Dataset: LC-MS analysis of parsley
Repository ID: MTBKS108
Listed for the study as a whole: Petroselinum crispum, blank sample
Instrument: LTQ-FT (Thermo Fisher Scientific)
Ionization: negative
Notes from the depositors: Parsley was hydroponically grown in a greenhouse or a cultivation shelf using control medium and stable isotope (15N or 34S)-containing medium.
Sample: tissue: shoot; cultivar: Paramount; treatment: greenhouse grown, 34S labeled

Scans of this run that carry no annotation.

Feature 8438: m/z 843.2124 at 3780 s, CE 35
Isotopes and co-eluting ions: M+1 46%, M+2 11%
m/z = 783.190,799.127
Rel. Int. = 100,4

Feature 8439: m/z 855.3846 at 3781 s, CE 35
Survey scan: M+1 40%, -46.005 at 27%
m/z = 813.635,807.566,795.272,837.071,735.319,563.209,763.256,827.339,697.854,818.987,545.252,413.355,577.435,478.165,833.555,791.857,809.308,556.319,831.135,673.088,667.552,823.087
Rel. Int. = 100,81,70,66,55,46,29,24,21,19,17,16,15,15,14,13,13,12,12,12,12,11

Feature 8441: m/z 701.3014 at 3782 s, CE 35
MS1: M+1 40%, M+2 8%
m/z = 557.297,599.391,682.643,639.365,657.044
Rel. Int. = 100,57,4,4,4

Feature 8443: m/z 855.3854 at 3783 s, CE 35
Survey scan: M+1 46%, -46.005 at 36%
m/z = 811.305,823.373,813.700,790.316,617.270,837.012,795.551,723.509,809.316,698.385,563.244,819.202,622.253,520.284,812.026,430.478,471.558,837.652,773.242,297.181,767.600,604.737
Rel. Int. = 100,74,64,45,40,38,38,38,33,26,26,24,23,20,20,18,15,14,13,12,11,11

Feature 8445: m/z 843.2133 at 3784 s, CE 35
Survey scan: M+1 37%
m/z = 783.157
Rel. Int. = 100

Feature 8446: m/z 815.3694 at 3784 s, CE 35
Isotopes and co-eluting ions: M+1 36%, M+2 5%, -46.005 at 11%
m/z = 797.343,771.514,697.429,770.863,735.393,623.367,785.491,724.913,753.552,769.385,731.413,717.644,681.333,725.995,728.575,737.410,581.700,647.767,778.496,653.347,639.396,755.559
Rel. Int. = 100,91,72,59,29,25,24,20,19,18,16,15,14,12,12,12,11,11,11,10,10,10

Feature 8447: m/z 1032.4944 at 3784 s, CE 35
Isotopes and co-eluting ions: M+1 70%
m/z = 1014.261,970.461,996.473,952.428,988.021,978.568,841.266,951.599,852.270,606.092,1016.033,741.402,924.691,289.195,723.537
Rel. Int. = 100,44,33,18,12,9,7,6,6,5,5,5,4,4,4

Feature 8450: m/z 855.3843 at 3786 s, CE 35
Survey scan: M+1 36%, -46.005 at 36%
m/z = 795.122,809.213,837.425,811.434,563.312,824.286,731.236,823.074,495.269,699.137,544.933,569.293,618.204,697.991,637.096,413.186,709.052,523.983,329.182,770.775,631.079,617.426
Rel. Int. = 100,70,66,62,54,53,47,47,46,41,34,33,32,31,30,30,29,28,26,26,21,20

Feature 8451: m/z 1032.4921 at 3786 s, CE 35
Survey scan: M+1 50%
m/z = 1014.369,970.292,996.398,903.589,306.123,978.293,547.391,952.276,867.238,804.811,374.171,759.373,741.370,545.775,841.593,824.118,956.283,510.396,987.903,697.342
Rel. Int. = 100,66,60,36,18,17,14,10,9,9,9,8,8,6,6,6,4,4,4,4

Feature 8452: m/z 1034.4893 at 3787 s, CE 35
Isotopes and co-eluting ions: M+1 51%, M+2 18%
m/z = 1017.221,999.389,973.401,955.453,972.655,998.420,308.149,375.935,473.155,700.329,794.975,761.891,699.054,787.084,609.477,726.647,309.243,906.393,938.086,913.199,981.373,639.154
Rel. Int. = 100,58,40,29,28,12,12,11,11,10,9,8,7,7,6,6,6,6,5,5,5,5

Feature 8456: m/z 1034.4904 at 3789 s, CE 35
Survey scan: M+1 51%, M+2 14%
m/z = 1017.495,999.227,973.409,1016.832,906.418,955.422,473.133,843.683,954.276,981.348,972.456,905.435,744.539,376.124,700.501,308.141,1009.194,761.988,377.375,859.367,996.436,726.605
Rel. Int. = 100,79,71,53,24,23,15,11,10,8,8,8,8,7,7,6,6,6,5,5,5,5

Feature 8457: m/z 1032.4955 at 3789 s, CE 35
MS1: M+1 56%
m/z = 1014.391,970.423,996.477,903.289,952.424,306.075,374.151,988.156,697.442,759.196,722.671,348.258,877.558,957.332,723.419,885.505,867.411
Rel. Int. = 100,50,48,26,17,17,12,11,8,8,7,6,5,5,5,5,5

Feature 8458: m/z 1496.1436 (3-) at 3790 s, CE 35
m/z = 1474.790,1477.560,1459.719,1432.740,1281.190,1462.837,1956.977,510.376
Rel. Int. = 100,40,24,20,19,12,8,5

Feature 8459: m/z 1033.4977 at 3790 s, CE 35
m/z = 1015.216,971.311,997.685,904.174,997.076,989.337,1015.840,306.121,855.232,953.490,958.184,373.138,993.166,829.228,742.371,504.395,774.545,741.747,706.380,973.764,909.418,885.335
Rel. Int. = 100,77,32,30,26,26,26,16,11,10,8,8,8,8,7,7,6,6,6,6,5,5

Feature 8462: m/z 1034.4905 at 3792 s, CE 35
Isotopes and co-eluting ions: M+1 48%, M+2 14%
m/z = 1017.384,973.348,999.463,1016.302,998.586,308.026,972.424,906.382,905.510,991.210,955.558,376.123,762.350,700.218,981.304,699.458,980.307,640.084,954.046,761.508
Rel. Int. = 100,43,36,30,25,17,16,14,11,11,11,8,7,6,5,5,5,4,4,4

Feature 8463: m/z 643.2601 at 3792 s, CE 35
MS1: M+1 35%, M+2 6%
m/z = 599.315,625.307,545.177
Rel. Int. = 100,5,5

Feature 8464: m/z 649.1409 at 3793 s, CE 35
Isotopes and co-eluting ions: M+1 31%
m/z = 606.196,632.196,605.032,603.965,631.186,627.471
Rel. Int. = 100,11,10,9,7,4

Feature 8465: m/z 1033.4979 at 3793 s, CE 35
m/z = 1015.212,997.359,971.390,970.389,306.190,759.902,904.412,694.468,307.228,640.577,524.086,697.388,978.696,953.317,857.556
Rel. Int. = 100,51,33,18,16,16,12,9,8,6,5,5,5,4,4

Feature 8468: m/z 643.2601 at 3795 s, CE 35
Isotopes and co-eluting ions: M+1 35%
m/z = 599.275,625.268,611.284,545.183,597.355
Rel. Int. = 100,9,7,6,6

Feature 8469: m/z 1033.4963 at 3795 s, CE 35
m/z = 1015.344,971.421,306.063,996.863,997.548,953.351,307.036,1014.311,868.578,724.663,970.571,903.702,904.369,840.783,979.490,698.421,958.380,374.224,811.201,374.955,842.524,748.659
Rel. Int. = 100,90,52,40,39,36,23,19,15,14,13,10,10,10,9,8,7,7,5,5,5,5

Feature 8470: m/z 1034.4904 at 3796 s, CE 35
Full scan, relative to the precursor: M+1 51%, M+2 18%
m/z = 1018.522,974.287,956.412,1000.330,308.171,906.564,701.445,982.312,998.774,717.444,973.646,309.062,473.259,999.665,810.633,1016.296,1017.206,338.333,990.676,561.576,860.111,511.860
Rel. Int. = 100,63,35,34,21,21,16,11,9,9,9,8,8,7,7,7,7,6,6,6,6,6

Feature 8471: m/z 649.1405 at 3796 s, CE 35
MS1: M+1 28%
m/z = 606.105,617.311,604.026,618.328,588.422,611.192,641.591,632.303,622.349,590.451
Rel. Int. = 100,19,9,9,6,6,6,4,4,4

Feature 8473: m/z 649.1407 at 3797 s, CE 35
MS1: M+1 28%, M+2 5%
m/z = 605.338,604.723,617.300
Rel. Int. = 100,11,5

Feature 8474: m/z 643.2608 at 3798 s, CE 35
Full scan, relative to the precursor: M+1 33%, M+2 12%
m/z = 599.334,625.319
Rel. Int. = 100,8

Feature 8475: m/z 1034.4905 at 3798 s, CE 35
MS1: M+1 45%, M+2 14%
m/z = 1018.261,974.357,308.115,309.248,1000.434,1017.265,376.042,992.045,973.129,310.128,907.188,956.280,982.386,780.676,711.215,545.323,700.232,905.856,990.597,859.439,701.402,468.187
Rel. Int. = 100,89,32,32,30,23,18,18,14,13,13,12,10,9,8,7,7,6,6,5,5,5

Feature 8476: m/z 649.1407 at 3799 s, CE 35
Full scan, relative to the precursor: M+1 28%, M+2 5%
m/z = 606.224,617.440,604.634
Rel. Int. = 100,28,6

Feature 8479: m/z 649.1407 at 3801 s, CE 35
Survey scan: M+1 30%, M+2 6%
m/z = 605.340
Rel. Int. = 100

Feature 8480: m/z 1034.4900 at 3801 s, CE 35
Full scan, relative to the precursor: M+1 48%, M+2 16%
m/z = 1018.139,308.125,974.283,1000.204,973.069,907.483,701.633,309.108,717.812,982.525,842.288,310.156,956.254,457.319,477.557,849.299,745.166,874.278,709.016
Rel. Int. = 100,65,42,20,19,14,12,12,9,8,7,6,6,5,5,5,5,4,4

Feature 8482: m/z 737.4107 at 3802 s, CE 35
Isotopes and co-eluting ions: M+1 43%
m/z = 695.234,693.274,677.192,603.227,691.264,713.789,473.199,605.114,581.095,587.396,719.581,649.266,720.335,653.180,569.954,727.964,588.420,395.263,549.176,716.019,575.439,441.265
Rel. Int. = 100,89,65,38,35,34,33,30,29,28,28,18,17,16,14,14,14,13,13,12,12,12

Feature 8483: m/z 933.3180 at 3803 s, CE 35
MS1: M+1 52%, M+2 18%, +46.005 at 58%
m/z = 757.371,397.295,415.332,499.235,799.276,889.255,417.315,383.293,355.205,739.080
Rel. Int. = 100,19,15,13,11,11,5,5,5,4

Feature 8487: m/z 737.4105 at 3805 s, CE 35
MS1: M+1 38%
m/z = 693.291,677.230,719.393,605.128,587.067,268.731,705.948,588.120,279.281,694.622,653.165,537.320,538.104,393.100,703.895,695.428,495.229,432.304,502.131,603.589,673.365,355.395
Rel. Int. = 100,50,36,31,28,26,23,16,14,13,13,13,13,12,12,12,10,10,9,8,8,8

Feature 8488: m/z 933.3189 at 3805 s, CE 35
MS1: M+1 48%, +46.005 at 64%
m/z = 757.259,415.127,397.186,799.302,889.164,499.326,739.422,355.047,295.129,383.184,265.217
Rel. Int. = 100,24,13,12,12,9,7,5,5,4,4

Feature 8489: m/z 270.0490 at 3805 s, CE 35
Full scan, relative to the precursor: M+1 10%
m/z = 225.044,226.080,149.068,201.002,227.088,150.978,181.120,224.178,183.072,197.065,202.090,228.082,150.143,152.089,251.136,184.142,159.090,182.036,241.055,198.171,252.162
Rel. Int. = 100,52,37,23,22,17,12,12,11,10,9,8,7,6,5,5,5,5,4,4,4

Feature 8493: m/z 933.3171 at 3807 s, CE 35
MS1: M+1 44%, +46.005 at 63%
m/z = 757.298,397.185,415.264,889.042,799.262,499.159,739.213,295.257,355.056,417.399,846.996,713.268,865.092
Rel. Int. = 100,25,13,13,12,10,9,7,6,6,5,4,4

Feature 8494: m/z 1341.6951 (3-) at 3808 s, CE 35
m/z = 1320.204,1321.091,1695.094,1794.423,1702.673,1314.787,1360.338,1703.459,1323.472,1167.278,1326.568,1252.686,1254.664,1317.293,1281.321,1278.400,1303.221,1265.164
Rel. Int. = 100,64,57,43,41,31,26,22,15,15,15,11,10,10,5,5,5,5

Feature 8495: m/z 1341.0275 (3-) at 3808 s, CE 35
m/z = 1206.277,1291.650,1305.450,1320.124,1308.660,1116.039,1315.601,687.429,1310.797,1278.506,774.459,1292.830,1023.921
Rel. Int. = 100,98,97,95,82,41,37,34,33,27,23,18,11

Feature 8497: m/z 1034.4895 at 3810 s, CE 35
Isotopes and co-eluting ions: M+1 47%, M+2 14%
m/z = 308.107,972.212,1016.436,1015.607,306.106,998.428,307.232,905.481,954.440,997.626,980.386,290.050,761.315,699.342
Rel. Int. = 100,79,62,30,26,23,18,15,12,12,9,5,5,4

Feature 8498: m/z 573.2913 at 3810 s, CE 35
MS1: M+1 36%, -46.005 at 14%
m/z = 527.199,291.311,529.232,473.253
Rel. Int. = 100,65,7,4

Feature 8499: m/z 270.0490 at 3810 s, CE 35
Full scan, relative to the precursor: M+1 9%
m/z = 225.063,226.046,201.021,148.964,150.963,227.051,183.140,224.286,181.155,197.169,158.983,202.057,241.098,182.208,150.007,228.152,152.046
Rel. Int. = 100,31,23,23,20,16,13,12,10,10,7,7,6,5,5,4,4

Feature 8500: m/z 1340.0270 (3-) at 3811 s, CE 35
m/z = 1320.545,1316.349,1311.742,1109.264,1319.111,1694.561,1305.773,1179.312,1167.366,1283.870,1153.893,1751.989,779.404
Rel. Int. = 100,65,31,29,19,11,10,10,9,9,9,7,4

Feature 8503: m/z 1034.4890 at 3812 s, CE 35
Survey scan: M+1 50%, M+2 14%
m/z = 308.041,1016.434,972.450,998.326,306.160,1015.468,971.716,905.396,307.117,954.372,376.249,699.404,639.147,904.594,980.706,980.105
Rel. Int. = 100,76,54,32,27,21,20,14,11,9,8,7,6,5,5,4

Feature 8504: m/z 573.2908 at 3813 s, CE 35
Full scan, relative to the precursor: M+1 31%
m/z = 527.203,291.347,526.551,529.213
Rel. Int. = 100,65,12,8

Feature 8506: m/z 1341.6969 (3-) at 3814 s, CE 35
m/z = 1320.292,1316.396,1128.621,440.085,1695.390,1321.465,1326.222,1138.352,1014.637,1725.297,1065.177,1311.975,1302.120,1099.232,1271.816,1314.892,1702.686,1681.474,1751.276
Rel. Int. = 100,28,22,21,15,11,10,8,8,7,7,7,7,6,6,5,5,4,4

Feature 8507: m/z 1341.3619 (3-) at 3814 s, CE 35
m/z = 1320.040,1320.759,1306.274,1311.468,1324.626,966.694,1188.417,1325.968,1319.115,1388.800,1273.214,1316.161,1015.479,1654.024,1119.705,1287.061,1673.449
Rel. Int. = 100,30,28,16,15,12,11,10,9,9,8,7,7,6,4,4,4

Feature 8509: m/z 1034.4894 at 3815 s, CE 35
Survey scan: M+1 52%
m/z = 308.112,1016.315,972.390,998.311,1015.427,971.649,306.133,905.474,307.054,954.299,980.287,376.204,997.299,842.795,904.415
Rel. Int. = 100,83,53,35,29,22,18,13,11,10,8,7,6,6,5

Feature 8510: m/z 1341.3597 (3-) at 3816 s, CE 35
m/z = 1320.351,1316.553,1321.122,1702.322,1306.092,1135.098,1224.119,1305.015,1130.995,1279.227,1299.225,1167.117,1323.314,1268.610
Rel. Int. = 100,52,21,17,14,11,9,9,7,7,6,6,6,4

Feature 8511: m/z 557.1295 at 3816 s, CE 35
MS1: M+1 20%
m/z = 513.095,471.233
Rel. Int. = 100,4

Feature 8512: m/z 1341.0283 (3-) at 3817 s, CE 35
m/z = 1315.723,1320.005,1325.497,1298.321,1310.922,1316.465,1058.046,1311.894,1302.377,1224.681,1320.687,1278.083,1222.373,1363.830,1296.287,1093.172,1265.700,1215.155,1268.160,656.264,1144.072,1305.966
Rel. Int. = 100,68,63,35,34,30,23,16,15,15,15,12,8,8,7,7,6,6,6,5,5,4

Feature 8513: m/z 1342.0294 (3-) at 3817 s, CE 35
m/z = 1320.542,1316.630,1321.460,1302.914,1305.464,1306.609,1739.812,1317.392,1312.809,1292.061,1744.113,1324.128,1003.296,1145.090,1150.121,1131.733,509.262
Rel. Int. = 100,73,63,46,31,31,30,22,19,16,12,9,9,8,8,7,6

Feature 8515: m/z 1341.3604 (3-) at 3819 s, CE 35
m/z = 1702.879,1320.483,1305.973,1315.652,1316.386,1319.871,1305.111,1318.772,1303.216,1221.489,1326.585,440.044,1311.674,1322.477,827.466,1135.038,1294.493,1153.960
Rel. Int. = 100,86,81,75,53,37,37,34,29,19,17,15,11,10,10,8,6,5

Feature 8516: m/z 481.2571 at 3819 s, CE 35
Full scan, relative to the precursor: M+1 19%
m/z = 245.158,253.171,153.029
Rel. Int. = 100,17,16

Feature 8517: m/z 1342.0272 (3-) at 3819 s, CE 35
m/z = 1320.522,1306.905,1704.984,1703.255,1312.222,1697.107,848.262,1725.553,1149.533,1132.278,554.815,1222.126,1316.640,1266.151,1279.051,1326.703,949.301,564.078,1134.980,1314.801,1324.592,1321.187
Rel. Int. = 100,66,45,43,33,26,26,26,20,18,18,18,17,14,14,13,11,10,10,9,8,7

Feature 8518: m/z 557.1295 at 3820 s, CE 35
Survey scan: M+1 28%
m/z = 513.155
Rel. Int. = 100

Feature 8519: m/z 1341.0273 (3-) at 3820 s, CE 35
m/z = 1319.934,1315.637,1318.359,1320.877,1325.636,1316.249,1310.893,1304.159,1027.648,1304.884,1722.988,1313.037,1715.551,1223.674,1295.798,1306.104,829.050
Rel. Int. = 100,94,74,71,58,56,39,36,29,22,21,17,16,15,15,11,7

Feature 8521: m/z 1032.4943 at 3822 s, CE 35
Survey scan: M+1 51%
m/z = 306.064,1014.474,970.365,996.428,903.520,374.147,988.274,952.341,934.482,1013.752,689.354,485.502,669.561,841.331,759.416,741.186
Rel. Int. = 100,80,59,25,23,21,15,11,11,9,8,6,5,5,4,4

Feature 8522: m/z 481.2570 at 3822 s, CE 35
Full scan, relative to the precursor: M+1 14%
m/z = 245.062,253.219,152.952,281.099
Rel. Int. = 100,21,21,5

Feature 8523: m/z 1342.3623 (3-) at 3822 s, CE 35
m/z = 1703.496,1317.250,1752.117,1129.588,1312.530,1327.511,1222.290,1297.722,1154.382,1319.983,1309.806,1322.344,1757.500,471.167,1320.869,1298.519,1592.764,1370.302,1207.238,1161.944,1262.741,563.455
Rel. Int. = 100,70,50,46,41,28,26,24,24,24,22,21,20,18,17,16,14,12,10,10,9,9

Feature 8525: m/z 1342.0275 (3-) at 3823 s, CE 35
m/z = 1317.062,1319.568,1196.855,1239.750,1225.778,1320.251,1581.501,1207.127,1323.424,1326.398,1208.026,1655.451
Rel. Int. = 100,34,28,18,17,11,10,9,9,9,8,7

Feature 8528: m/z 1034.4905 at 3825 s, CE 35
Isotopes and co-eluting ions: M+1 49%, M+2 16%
m/z = 973.434,1017.279,308.040,999.060,906.267,309.081,955.368,999.720,700.444,870.476,950.986,376.151,306.332,762.266,638.938,726.423,829.729,639.850,981.148,587.094,540.393,548.500
Rel. Int. = 100,91,67,30,22,21,20,20,19,18,16,10,8,8,6,6,6,5,5,5,4,4

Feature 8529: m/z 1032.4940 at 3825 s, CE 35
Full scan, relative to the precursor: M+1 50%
m/z = 1014.135,306.191,970.322,903.276,1014.737,988.188,996.345,715.305,723.471,978.253,699.612,348.258,330.104,661.822,697.678,1000.888,942.257,898.714,545.454,639.481,912.553
Rel. Int. = 100,84,56,42,32,24,20,19,12,8,7,7,6,5,5,5,5,4,4,4,4
